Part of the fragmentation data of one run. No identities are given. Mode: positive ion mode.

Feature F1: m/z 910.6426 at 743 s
tall (>33%) | 184.0741
medium (8-33%) | 86.0974, 125.0005, 852.5912
short (<8%) | 71.0740, 98.9850, 104.1080, 185.0778, 853.5944

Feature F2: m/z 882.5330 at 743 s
tall (>33%) | 184.0741
medium (8-33%) | 86.0973, 125.0005
short (<8%) | 71.0739, 91.9296, 98.9850, 104.1079, 185.0778, 568.3415, 808.5877, 809.5937

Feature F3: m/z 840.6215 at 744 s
tall (>33%) | 184.0740
medium (8-33%) | 86.0973, 125.0005, 782.5721
short (<8%) | 60.0818, 71.0737, 91.9303, 104.1077, 185.0773, 783.5764

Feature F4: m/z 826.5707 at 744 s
tall (>33%) | 184.0740
medium (8-33%) | 86.0973, 125.0004, 826.5754
short (<8%) | 60.0818, 71.0736, 98.9846, 104.1075, 185.0775

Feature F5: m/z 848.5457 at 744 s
tall (>33%) | 184.0741
medium (8-33%) | 86.0973, 125.0004, 146.9823, 780.5547
short (<8%) | 60.0817, 81.0706, 91.9295, 95.0862, 185.0778, 568.3400, 597.4922, 629.5166, 781.5632

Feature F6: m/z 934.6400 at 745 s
tall (>33%) | 184.0741
medium (8-33%) | 86.0973, 125.0004, 876.5878
short (<8%) | 91.9326, 104.1076, 185.0780, 877.5810

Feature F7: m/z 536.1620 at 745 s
tall (>33%) | 167.0559, 262.2539, 299.0628
medium (8-33%) | 73.0476, 88.1129, 91.0582, 149.0450, 239.0960, 281.0525, 283.0317, 300.0625, 344.9779, 503.1103, 518.4945

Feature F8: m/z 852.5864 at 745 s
tall (>33%) | 184.0741
medium (8-33%) | 86.0973, 125.0005, 852.5905
short (<8%) | 60.0818, 71.0735, 91.9319, 185.0776

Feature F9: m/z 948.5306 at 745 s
tall (>33%) | 184.0740
medium (8-33%) | 86.0973, 125.0004, 948.5339
short (<8%) | 71.0738, 98.9851, 104.1077, 185.0776, 876.5970, 912.5676

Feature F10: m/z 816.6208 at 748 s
tall (>33%) | 184.0740
medium (8-33%) | 86.0973, 125.0004, 758.5719
short (<8%) | 60.0818, 91.9293, 104.1081, 185.0777, 759.5759

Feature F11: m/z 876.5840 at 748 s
tall (>33%) | 184.0740
medium (8-33%) | 86.0973, 125.0004, 876.5911
short (<8%) | 71.0740, 104.1079, 185.0777

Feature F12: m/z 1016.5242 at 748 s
tall (>33%) | 184.0741
medium (8-33%) | 86.0973, 125.0004, 1016.5299
short (<8%) | 71.0737, 98.9847, 185.0774, 313.2746

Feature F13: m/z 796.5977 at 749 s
tall (>33%) | 184.0740
medium (8-33%) | 86.0973, 125.0004
short (<8%) | 60.0817, 71.0737, 162.9562, 185.0785, 198.0901, 737.4590, 796.5930

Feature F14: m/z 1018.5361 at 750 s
tall (>33%) | 184.0740
medium (8-33%) | 86.0973, 125.0005
short (<8%) | 71.0738, 87.1004, 91.9285, 91.9344, 98.9848, 185.0780

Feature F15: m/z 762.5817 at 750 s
tall (>33%) | 184.0739, 185.0775
medium (8-33%) | 86.0973, 125.0004, 186.0784
short (<8%) | 60.0818, 71.0739, 87.1005, 98.9849, 104.1077, 126.0037, 127.0045, 187.0817, 762.5900

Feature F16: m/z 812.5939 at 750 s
tall (>33%) | 184.0740
medium (8-33%) | 86.0973, 125.0004
short (<8%) | 60.0818, 71.0737, 81.0705, 87.1006, 98.9849, 104.1077, 116.1437, 185.0777, 186.0784, 627.5434, 812.5981

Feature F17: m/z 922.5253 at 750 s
tall (>33%) | 184.0740
medium (8-33%) | 86.0973, 125.0004, 922.5287
short (<8%) | 71.0739, 91.9310, 98.9849, 104.1078, 185.0776

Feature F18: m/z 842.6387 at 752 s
tall (>33%) | 184.0741
medium (8-33%) | 86.0973, 125.0004, 784.5869
short (<8%) | 60.0818, 71.0739, 91.9301, 104.1079, 185.0776, 785.5906

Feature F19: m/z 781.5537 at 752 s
tall (>33%) | 184.0740
medium (8-33%) | 86.0973, 146.9823
short (<8%) | 60.0818, 71.0738, 81.0709, 95.0863, 104.1079, 125.0004, 597.4855, 598.4905, 721.4799, 722.4839, 781.5556

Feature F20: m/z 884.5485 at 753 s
tall (>33%) | 184.0741
medium (8-33%) | 86.0973, 125.0005, 185.0777
short (<8%) | 71.0737, 91.9292, 104.1077, 186.0784, 427.2641, 809.5936, 810.5989, 811.6111, 826.5712, 884.5515

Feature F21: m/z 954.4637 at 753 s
tall (>33%) | 184.0740
medium (8-33%) | 86.0973, 125.0004
short (<8%) | 71.0737, 87.1006, 91.9271, 91.9335, 98.9849, 104.1077, 185.0781, 267.1243

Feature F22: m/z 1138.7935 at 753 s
tall (>33%) | 163.1123, 267.1235, 323.1860, 415.1767, 527.3026
medium (8-33%) | 107.0498, 199.0760, 219.1750, 255.1383, 471.2400, 489.2518, 545.3130, 785.3893, 841.4622

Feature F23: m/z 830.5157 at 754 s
tall (>33%) | 184.0740
medium (8-33%) | 86.0973, 125.0004
short (<8%) | 60.0818, 71.0739, 104.1078, 146.9824, 185.0775, 647.5020

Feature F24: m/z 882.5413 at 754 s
tall (>33%) | 184.0740
medium (8-33%) | 86.0973, 125.0004, 185.0777
short (<8%) | 71.0740, 87.1005, 98.9848, 104.1077, 186.0788, 810.6083, 882.5365

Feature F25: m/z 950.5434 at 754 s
tall (>33%) | 184.0740
medium (8-33%) | 86.0973, 125.0004, 950.5408
short (<8%) | 71.0738, 91.9310, 98.9848, 104.1076, 185.0777, 186.0785, 914.5617

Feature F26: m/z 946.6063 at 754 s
tall (>33%) | 184.0740
medium (8-33%) | 86.0973, 125.0004, 946.6172
short (<8%) | 71.0737, 91.9287, 98.9850, 104.1075, 146.9823, 185.0781, 311.2957, 653.5076

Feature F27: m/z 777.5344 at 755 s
tall (>33%) | 184.0740
medium (8-33%) | 86.0973, 125.0004, 185.0777
short (<8%) | 60.0816, 71.0737, 87.1003, 95.0861, 104.1077, 146.9822, 186.0787, 558.4869, 703.5510, 741.5567

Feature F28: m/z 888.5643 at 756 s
tall (>33%) | 184.0740
medium (8-33%) | 86.0973, 125.0004, 830.5256
short (<8%) | 71.0736, 104.1078, 185.0776, 629.5521, 758.5643, 806.5624, 831.5280

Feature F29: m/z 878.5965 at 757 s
tall (>33%) | 184.0741
medium (8-33%) | 86.0973, 125.0005
short (<8%) | 71.0740, 104.1076, 185.0776, 878.6059

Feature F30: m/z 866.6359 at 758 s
tall (>33%) | 184.0740
medium (8-33%) | 86.0973, 125.0004, 808.5848
short (<8%) | 60.0818, 71.0739, 104.1079, 185.0777, 809.5877

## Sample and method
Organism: Homo sapiens
Acquired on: Q-Exactive
Study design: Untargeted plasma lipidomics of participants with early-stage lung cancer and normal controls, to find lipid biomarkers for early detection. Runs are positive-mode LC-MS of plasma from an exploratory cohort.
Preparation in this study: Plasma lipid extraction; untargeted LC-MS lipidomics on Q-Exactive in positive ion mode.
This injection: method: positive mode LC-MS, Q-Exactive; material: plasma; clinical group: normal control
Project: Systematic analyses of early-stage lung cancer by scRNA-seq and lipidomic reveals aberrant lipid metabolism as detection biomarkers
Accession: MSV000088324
